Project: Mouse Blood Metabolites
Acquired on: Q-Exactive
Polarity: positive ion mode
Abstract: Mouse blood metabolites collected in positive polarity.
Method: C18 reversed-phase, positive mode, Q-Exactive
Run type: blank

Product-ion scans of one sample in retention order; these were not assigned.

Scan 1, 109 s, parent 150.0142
> 67.9358 2479
> 71.9154 350
> 72.9380 487
> 73.0658 351
> 80.9458 576
> 89.0603 1329
> 89.9407 356
> 91.0553 1655
> 95.0498 437
> 95.0858 430
> 99.0043 2524
> 100.0250 1202
> 105.0710 1554
> 105.9631 10000
> 107.0503 844
> 107.0864 672
> 107.9600 4609
> 116.9663 3403
> 118.0356 416
> 121.9672 690
> 122.0195 8198
> 123.0821 547
> 123.9645 3503
> 126.9738 2061
> 128.0122 694
> 128.0210 3088
> 128.9527 413
> 130.9681 602
> 132.0053 1798
> 133.0659 433
> 134.0611 550
> 139.9843 756
> 140.9526 829
> 144.9843 889
> 145.9840 393
> 150.0145 8472

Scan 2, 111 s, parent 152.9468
> 67.0553 707
> 68.9435 1395
> 69.0710 314
> 70.9425 471
> 71.9410 516
> 72.9374 4075
> 79.0550 511
> 81.0702 442
> 84.0816 392
> 90.9486 2014
> 93.0706 828
> 97.0655 417
> 102.9488 378
> 105.0785 316
> 107.0504 1932
> 107.0861 1020
> 107.9611 1799
> 108.0817 543
> 108.9628 411
> 109.0655 576
> 109.9587 4001
> 111.0440 2554
> 111.0809 699
> 111.9697 2179
> 112.0408 1372
> 113.9637 10000
> 125.0614 1836
> 125.0981 345
> 126.0563 564
> 129.9810 399
> 131.9746 5415
> 135.0820 482
> 136.0410 701
> 136.0770 545

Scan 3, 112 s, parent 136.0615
> 55.9349 2446
> 67.0550 473
> 69.0537 253
> 81.0705 438
> 88.9691 648
> 91.0542 5371
> 92.0586 438
> 95.0610 492
> 95.0861 401
> 96.0452 460
> 109.0656 328
> 109.0772 513
> 110.0611 535
> 114.9724 1820
> 119.0512 272
> 120.0456 568
> 121.0304 281
> 128.9511 4932
> 136.0637 10000

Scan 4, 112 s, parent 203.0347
> 60.0152 287
> 84.0450 537
> 84.9598 10000
> 88.9695 327
> 97.9923 462
> 102.9715 2153
> 113.0457 369
> 113.9647 404
> 116.0032 499
> 116.9989 531
> 120.9821 600
> 126.0563 1621
> 128.9520 1399
> 133.9764 1495
> 134.0141 594
> 138.0563 768
> 139.9822 3792
> 143.9971 3003
> 144.0675 531
> 146.9625 1157
> 158.1197 422
> 161.0979 580
> 162.0075 9468
> 163.0045 1964
> 163.9418 530
> 169.0874 401
> 172.0663 428
> 176.9736 1238
> 180.0202 2202
> 194.9842 504

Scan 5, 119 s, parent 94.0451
> 62.0245 226
> 67.0546 728
> 71.0294 10000
> 72.0281 1868
> 80.0346 2277
> 81.0339 548
> 91.0019 365
> 92.0003 204

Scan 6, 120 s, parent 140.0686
> 56.9427 1304
> 56.9656 699
> 57.0706 302
> 57.9354 215
> 59.9310 280
> 67.0549 502
> 69.0705 324
> 72.9373 3450
> 74.0967 4631
> 80.9452 1097
> 81.0704 295
> 90.9477 2771
> 94.0657 215
> 95.0498 212
> 95.0854 1230
> 96.0448 443
> 98.0613 729
> 98.9563 258
> 98.9851 220
> 99.0563 254
> 100.0399 235
> 108.9595 562
> 111.9696 623
> 112.0766 418
> 113.9638 10000
> 114.0901 294
> 116.9674 6875
> 116.9737 2188
> 117.9601 284
> 117.9676 587
> 118.9682 1691
> 131.9745 5845
> 140.0686 8325

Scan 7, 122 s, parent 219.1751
> 59.0165 285
> 90.9766 8320
> 159.1630 283
> 161.0975 1026
> 165.0559 1096
> 172.9550 487
> 179.1078 353
> 203.1437 2349
> 219.1747 10000

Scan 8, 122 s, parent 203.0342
> 55.9351 304
> 83.0223 271
> 84.9597 9600
> 100.0550 330
> 102.9713 2000
> 113.9647 394
> 120.9817 451
> 126.0563 1323
> 128.9519 1131
> 131.9759 359
> 133.9761 1218
> 134.0138 651
> 135.0094 401
> 138.0572 357
> 139.9826 2615
> 143.9969 2610
> 144.0669 387
> 146.9633 1216
> 162.0074 10000
> 163.0035 665
> 163.9421 480
> 176.9738 537
> 180.0204 1396
> 181.9521 490
> 184.1357 533
> 185.1390 544

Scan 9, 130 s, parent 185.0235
> 55.9349 1688
> 61.0113 536
> 75.0269 453
> 79.0211 1400
> 84.9598 10000
> 88.0225 439
> 90.9486 648
> 93.0367 1615
> 95.0159 948
> 102.9703 2223
> 105.9360 920
> 107.0534 429
> 115.9651 390
> 116.0034 801
> 116.9719 649
> 117.9799 983
> 119.9760 217
> 120.9824 942
> 123.9454 1126
> 126.0552 724
> 128.9508 1141
> 134.0128 1257
> 135.9475 656
> 136.9551 460
> 142.0518 406
> 143.9969 1389
> 144.0670 312
> 145.1046 695
> 146.9614 1172
> 153.9585 468
> 161.9716 384
> 162.0073 4155
> 163.1148 3528
> 163.9403 1854
> 180.0204 536
> 181.9509 1339

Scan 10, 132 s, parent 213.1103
> 52.0649 383
> 55.0548 355
> 57.0707 353
> 83.0222 875
> 84.9599 3083
> 86.0971 504
> 88.0758 4934
> 97.1012 439
> 102.9711 443
> 121.1025 545
> 125.1679 444
> 129.0493 2061
> 145.0448 1890
> 149.9418 845
> 153.1695 483
> 158.9288 494
> 172.9792 616
> 176.9398 1572
> 195.1349 1931
> 197.1124 609
> 204.9361 1057
> 209.8866 441
> 213.1102 10000

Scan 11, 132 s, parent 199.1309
> 55.9349 1578
> 69.0703 903
> 70.9588 553
> 72.9378 240
> 74.0967 3127
> 83.0865 484
> 88.9685 2144
> 90.9486 772
> 100.0768 1007
> 106.9801 477
> 106.9929 254
> 107.9507 1033
> 111.1183 497
> 114.9731 973
> 115.9809 865
> 125.0028 1282
> 125.9613 1343
> 128.9509 10000
> 131.9746 3352
> 133.9913 260
> 135.9474 3359
> 146.9615 7368
> 149.9870 1862
> 153.9582 2871
> 155.9766 511
> 158.0040 339
> 158.9613 3372
> 159.9696 1238
> 176.0158 210
> 176.9748 1582
> 177.9592 620
> 177.9800 1376
> 199.1339 9883

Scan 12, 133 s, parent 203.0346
> 54.9086 267
> 69.8918 259
> 83.0222 450
> 84.0451 487
> 84.9598 10000
> 97.1022 332
> 97.9921 462
> 102.9714 1898
> 113.9647 560
> 116.0036 354
> 116.9979 278
> 120.9817 986
> 126.0566 1365
> 128.9522 682
> 131.9756 298
> 133.9768 1411
> 134.0137 702
> 135.0089 525
> 135.9707 470
> 138.0569 1445
> 139.9822 2500
> 143.9970 3223
> 144.0668 292
> 146.9636 490
> 161.0976 544
> 162.0097 8438
> 163.0048 1604
> 163.9431 350
> 176.9736 500
> 180.0193 781

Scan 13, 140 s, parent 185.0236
> 55.9348 1215
> 61.0113 796
> 75.0269 456
> 77.0063 408
> 79.0212 2185
> 81.0008 262
> 84.9598 10000
> 90.9487 455
> 93.0367 2517
> 95.0160 1459
> 97.9926 369
> 102.9703 2500
> 105.9361 581
> 107.0535 623
> 114.9577 432
> 116.0022 718
> 116.9733 570
> 117.9814 1024
> 119.9765 376
> 120.9809 1037
> 121.0686 321
> 123.9457 1038
> 126.0556 693
> 128.9509 965
> 134.0127 1191
> 135.9473 493
> 143.9968 1278
> 145.1045 1055
> 146.9619 611
> 153.9573 283
> 162.0074 3940
> 163.1150 4231
> 163.9403 1477
> 180.0207 631
> 181.1274 301
> 181.9535 936

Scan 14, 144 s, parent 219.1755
> 83.0862 213
> 84.9604 479
> 90.9766 6343
> 109.1024 1111
> 145.1238 279
> 161.0612 314
> 161.0978 1005
> 165.0562 307
> 166.2066 286
> 172.9548 1083
> 198.0038 334
> 203.1098 461
> 203.1467 1359
> 204.1489 314
> 219.1741 10000

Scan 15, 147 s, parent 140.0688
> 56.9427 1146
> 56.9656 742
> 57.0706 276
> 67.0550 238
> 69.0706 245
> 70.0659 218
> 72.9374 3704
> 74.0966 3943
> 81.0708 244
> 90.9477 2284
> 95.0855 1109
> 96.0453 609
> 97.0285 1046
> 97.0657 301
> 98.0608 591
> 98.9850 313
> 100.0398 287
> 108.9591 209
> 111.9697 599
> 112.0768 251
> 113.9638 10000
> 116.9668 915
> 116.9731 2576
> 117.9602 264
> 118.9677 1682
> 123.0814 294
> 129.9800 243
> 131.9744 5815
> 140.0685 7417

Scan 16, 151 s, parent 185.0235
> 55.9349 811
> 61.0108 1305
> 62.9905 446
> 75.0263 1134
> 77.0062 645
> 79.0212 3857
> 81.0012 581
> 83.0864 463
> 84.9598 10000
> 88.0223 432
> 90.9485 704
> 93.0367 4019
> 95.0159 2000
> 102.9702 2903
> 105.9359 534
> 107.0524 839
> 114.9576 409
> 116.0034 793
> 116.9735 487
> 117.9799 1180
> 119.9768 486
> 120.9811 1462
> 123.9455 856
> 126.0552 823
> 128.9510 739
> 134.0127 1145
> 142.0511 404
> 143.9970 1475
> 145.1064 1183
> 146.9634 510
> 162.0073 4795
> 163.1149 7451
> 163.9404 1437
> 180.0208 558
> 181.1284 469
> 181.9536 1213

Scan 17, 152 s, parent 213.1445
> 52.0438 923
> 57.0709 1096
> 60.0450 1022
> 69.0705 1522
> 74.0971 1122
> 81.0704 1178
> 83.0221 1516
> 83.0861 2027
> 84.9606 5623
> 85.0655 1010
> 88.0757 10000
> 94.1032 1005
> 95.0814 939
> 95.0865 6507
> 97.8899 986
> 109.1023 2321
> 117.9534 1118
> 125.9832 1187
> 127.9708 1351
> 131.9314 1295
> 135.1170 1350
> 145.0444 1201
> 148.9702 1053
> 149.1545 978
> 149.9407 8274
> 158.9287 1738
> 176.9266 950
> 176.9402 3188
> 177.1290 1570
> 195.1399 1627
> 204.9353 1709

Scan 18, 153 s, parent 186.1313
> 55.9349 2224
> 61.0108 2240
> 62.9905 885
> 75.0263 1735
> 77.0062 802
> 79.0211 5684
> 81.0008 617
> 83.0864 1276
> 84.9597 1979
> 88.0216 3169
> 90.9485 1224
> 93.0366 5688
> 95.0160 3315
> 96.9960 395
> 102.9710 745
> 105.9359 1276
> 107.0522 1509
> 119.9766 931
> 121.0690 466
> 121.9671 351
> 123.9456 2023
> 125.9623 427
> 126.0552 1384
> 128.9509 1727
> 135.9470 819
> 136.9544 425
> 145.1047 2485
> 146.0314 402
> 146.9613 1499
> 153.9575 399
> 163.1148 10000
> 163.9401 3281
> 164.1180 1342
> 164.9833 2253
> 181.1277 403
> 181.9512 1982

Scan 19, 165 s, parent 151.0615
> 67.9356 640
> 68.0501 390
> 70.9422 350
> 71.8793 316
> 81.0705 555
> 88.0050 2339
> 88.0239 1688
> 91.0549 737
> 95.0502 439
> 97.0105 2074
> 97.0292 548
> 98.0077 446
> 100.0147 383
> 102.9490 453
> 105.0038 435
> 107.0493 5283
> 107.0863 737
> 107.9610 4036
> 111.1092 360
> 111.9692 2012
> 118.9446 475
> 123.0456 375
> 123.9653 1300
> 125.0607 441
> 128.0207 2208
> 129.9800 655
> 144.9833 348
> 151.0615 10000

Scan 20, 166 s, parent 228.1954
> 55.0550 2088
> 55.9351 613
> 57.0707 2074
> 62.0608 686
> 67.0550 881
> 69.0705 1995
> 71.0500 590
> 81.0661 777
> 81.0700 4177
> 82.9458 570
> 83.0857 3933
> 84.9605 509
> 93.0708 712
> 95.0855 10000
> 97.0654 899
> 97.1012 3449
> 101.8536 479
> 104.8506 540
> 105.0709 736
> 105.9358 678
> 109.1014 6500
> 111.0813 907
> 119.0866 1091
> 128.9522 932
> 133.1031 2524
> 147.1185 826
> 151.1494 474
> 163.9406 4371
> 168.0432 613
> 175.1507 4979
> 176.1541 550
> 181.9515 3563
> 193.1617 2696
> 194.1647 650
> 212.2389 844
> 228.1993 2508

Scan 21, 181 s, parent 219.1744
> 90.9767 3481
> 95.0864 287
> 110.0722 241
> 137.0834 531
> 161.0855 376
> 161.0974 605
> 175.1133 411
> 178.1114 1904
> 179.0949 1902
> 179.1087 406
> 203.1466 1704
> 219.1742 10000

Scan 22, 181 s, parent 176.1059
> 58.0655 207
> 81.0449 250
> 82.0527 10000
> 83.0559 464
> 83.0605 694
> 93.0447 701
> 94.0526 1674
> 95.0604 4255
> 96.0687 564
> 108.0683 1674
> 109.0399 228
> 119.0493 554
> 120.0558 1290
> 134.0715 4062
> 135.0794 6782
> 136.0826 569
> 148.0871 320
> 149.0949 241
> 153.0898 421
> 161.0822 1721
> 176.1059 9639

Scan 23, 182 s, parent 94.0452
> 52.0187 3726
> 53.0265 1755
> 54.0343 10000
> 55.0296 250
> 66.0342 998
> 67.0293 402
> 67.0420 632
> 67.0545 523
> 68.0498 3555
> 69.0212 1273
> 70.0290 2556
> 71.0293 2981
> 72.0281 524
> 78.0340 308
> 79.0291 393
> 80.0345 765
> 84.0319 298
> 91.0010 273

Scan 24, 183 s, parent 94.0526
> 52.0187 4939
> 53.0225 457
> 53.0265 2194
> 54.0343 10000
> 66.0342 1025
> 67.0419 631
> 67.0551 535
> 68.0498 3293
> 69.0212 1541
> 70.0291 3198
> 71.0294 6230
> 72.0282 846
> 78.0344 212
> 80.0346 1667
> 84.0326 504
> 91.0019 499
> 91.9995 757
> 94.0527 1652

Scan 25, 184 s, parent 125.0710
> 54.0344 508
> 56.0500 2491
> 56.9653 664
> 57.0452 534
> 58.0656 1975
> 59.0608 6798
> 68.0498 6553
> 69.0450 571
> 70.0654 2633
> 80.0496 1114
> 81.0144 528
> 81.0449 2069
> 82.0535 949
> 82.0652 2605
> 83.0563 1273
> 83.0605 10000
> 84.0446 1439
> 84.0557 4156
> 84.0808 833
> 84.9598 8247
> 85.0407 452
> 85.0761 4201
> 86.0839 3142
> 90.0200 441
> 95.0605 632
> 96.0682 737
> 97.0761 3256
> 98.0600 603
> 98.0725 452
> 99.0553 1512
> 99.0917 1277
> 102.9703 2467
> 107.0604 1118
> 109.0762 6517
> 120.9812 1039
> 125.0726 3366

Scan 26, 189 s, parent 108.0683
> 54.0343 116
> 54.0472 79
> 55.0183 87
> 56.0504 68
> 66.0347 189
> 67.0294 618
> 67.0419 2798
> 68.0460 203
> 68.0497 1131
> 69.0449 233
> 77.9995 74
> 80.0496 936
> 81.0448 239
> 81.0574 1375
> 82.0526 262
> 82.0612 94
> 82.0660 249
> 83.0612 59
> 85.0070 81
> 86.0064 362
> 87.0040 1980
> 93.0447 1066
> 94.0489 58
> 96.0092 294
> 108.0682 10000

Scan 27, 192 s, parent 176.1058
> 68.0497 216
> 81.0449 246
> 82.0527 9019
> 83.0559 443
> 83.0605 760
> 86.0237 198
> 93.0448 682
> 94.0526 1516
> 95.0604 3818
> 96.0687 424
> 108.0682 1393
> 109.0398 196
> 119.0493 333
> 120.0558 1107
> 134.0715 3301
> 135.0794 6460
> 136.0829 525
> 148.0872 319
> 149.0947 231
> 153.0896 383
> 161.0821 1746
> 176.1058 10000

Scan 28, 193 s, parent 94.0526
> 52.0187 3542
> 53.0266 1201
> 54.0343 10000
> 55.0296 230
> 66.0342 873
> 67.0295 305
> 67.0420 706
> 67.0546 502
> 68.0498 3503
> 69.0212 1514
> 70.0290 2598
> 71.0294 1696
> 72.0281 219
> 78.0340 314
> 79.0290 456
> 80.0345 341
> 84.0318 278
> 94.0527 1326

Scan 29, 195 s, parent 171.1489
> 55.0552 1125
> 58.0659 810
> 59.0613 931
> 69.0707 428
> 70.0660 1113
> 72.0446 5098
> 72.0810 2637
> 83.0611 426
> 83.0856 1359
> 84.0818 891
> 85.0770 1243
> 86.0972 435
> 88.9533 436
> 89.0710 9097
> 107.9515 701
> 109.0774 806
> 111.0919 2817
> 112.0768 972
> 112.0883 412
> 113.0723 1295
> 113.1088 2883
> 115.0875 407
> 122.0208 1140
> 125.9617 1316
> 126.0932 972
> 127.1240 415
> 128.1190 542
> 130.9668 1641
> 148.9772 5430
> 149.9425 1182
> 150.0164 1273
> 154.0992 910
> 154.1360 2119
> 155.1196 430
> 156.1134 1879
> 171.1517 10000

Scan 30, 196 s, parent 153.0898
> 51.9407 202
> 67.0548 340
> 68.9434 334
> 70.9427 434
> 72.9374 4880
> 90.9477 2209
> 107.0504 364
> 108.9598 419
> 109.1022 217
> 109.9587 908
> 111.0448 311
> 111.9685 654
> 113.0355 217
> 113.9638 10000
> 129.9807 405
> 131.9745 6670
> 149.9626 212

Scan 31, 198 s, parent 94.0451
> 54.0343 638
> 67.0549 328
> 71.0293 10000
> 72.0281 1606
> 80.0345 3079
> 81.0340 525
> 91.0011 1058
> 91.9995 1299

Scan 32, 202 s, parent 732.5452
> 57.0343 783
> 59.0496 10000
> 86.0970 286
> 99.0811 230
> 115.0765 240
> 117.0911 2993
> 175.1359 1041
> 184.0736 3843
> 233.1780 251
> 447.3533 238

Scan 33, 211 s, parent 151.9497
> 51.9789 413
> 68.9433 723
> 69.0456 627
> 70.9427 2554
> 77.0657 576
> 79.0549 822
> 81.0705 640
> 82.0661 686
> 83.0497 536
> 88.0051 3848
> 88.0239 1204
> 88.9532 1086
> 89.0030 4316
> 93.0708 950
> 94.9196 587
> 97.0106 5044
> 98.0085 2856
> 100.0146 693
> 102.8686 588
> 107.0492 10000
> 107.9611 7222
> 109.9601 3101
> 110.0609 695
> 111.0446 1399
> 111.0561 620
> 111.0809 864
> 111.9684 6411
> 115.9652 764
> 123.9658 706
> 125.0614 2605
> 129.9793 3950
> 130.0182 708
> 135.0827 561

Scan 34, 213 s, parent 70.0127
> 56.9652 10000
> 58.5053 455
> 67.5101 2052

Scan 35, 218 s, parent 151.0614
> 68.0504 670
> 70.0658 245
> 70.9425 262
> 82.0655 206
> 83.0612 793
> 88.0044 2102
> 88.0242 625
> 88.9533 206
> 89.0028 523
> 91.0549 244
> 97.0097 1698
> 98.0081 264
> 100.0250 377
> 105.0708 215
> 107.0493 1891
> 107.9600 2517
> 108.9624 233
> 109.0775 1035
> 110.0714 3970
> 111.0565 250
> 111.0792 10000
> 111.9695 782
> 112.0882 536
> 115.9653 482
> 123.9660 657
> 124.0886 1471
> 128.0211 547
> 129.9803 470
> 134.0733 670
> 135.0813 601
> 151.0615 3557

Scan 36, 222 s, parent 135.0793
> 60.0699 232
> 64.9281 1506
> 67.0298 299
> 67.0419 336
> 68.0504 443
> 69.0215 371
> 73.0657 632
> 82.0533 461
> 83.0246 571
> 84.0326 1671
> 84.9607 275
> 91.0013 503
> 91.0541 3237
> 93.0447 10000
> 94.0527 7256
> 95.0608 2134
> 96.0689 334
> 100.0065 363
> 105.0709 517
> 107.0869 1500
> 107.9235 307
> 109.0656 483
> 109.0767 468
> 123.9658 2039
> 124.9690 414
> 135.0809 9404

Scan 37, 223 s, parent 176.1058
> 58.0655 500
> 67.0420 191
> 68.0497 259
> 81.0449 193
> 82.0527 9404
> 83.0559 523
> 83.0605 880
> 91.0542 212
> 93.0447 750
> 94.0526 1676
> 95.0604 4265
> 96.0687 456
> 108.0683 1609
> 119.0492 1251
> 120.0558 1279
> 128.9509 215
> 134.0715 4482
> 135.0793 8262
> 136.0831 634
> 148.0865 298
> 149.0948 318
> 153.0900 562
> 161.0821 1656
> 176.1058 10000

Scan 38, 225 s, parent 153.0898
> 72.0810 498
> 72.9373 724
> 83.0605 243
> 90.9476 283
> 97.0760 217
> 109.0761 233
> 110.0714 2339
> 111.0792 10000
> 112.0818 326
> 112.0871 586
> 113.9638 1558
> 124.0871 1951
> 131.9744 933
> 134.0713 230
> 135.0795 503
> 136.0874 335
> 138.0664 298
> 153.0901 731

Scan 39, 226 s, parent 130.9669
> 56.9652 239
> 59.0608 346
> 60.0448 323
> 62.9294 2096
> 70.0655 294
> 72.0810 2258
> 72.9373 252
> 77.9987 655
> 79.0181 270
> 84.0809 424
> 85.0761 788
> 86.0601 386
> 86.0964 1106
> 87.0041 10000
> 87.0917 406
> 88.0042 2274
> 88.0231 1593
> 89.0019 854
> 89.0710 280
> 89.9399 458
> 90.0549 283
> 96.0093 1383
> 97.0095 1473
> 97.0284 554
> 98.0072 679
> 107.9505 612
> 113.0710 569
> 113.1074 237
> 113.9638 3499
> 115.0866 210
> 115.9641 548
> 117.9595 215
> 121.9662 2681
> 122.0194 238

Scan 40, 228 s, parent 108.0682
> 66.0341 241
> 67.0294 571
> 67.0419 2964
> 68.0497 1086
> 69.0449 232
> 77.9988 512
> 80.0496 831
> 81.0574 1261
> 82.0526 270
> 82.0652 246
> 85.0069 289
> 86.0064 2034
> 87.0040 10000
> 93.0447 950
> 95.0116 280
> 96.0093 1355
> 108.0682 9629
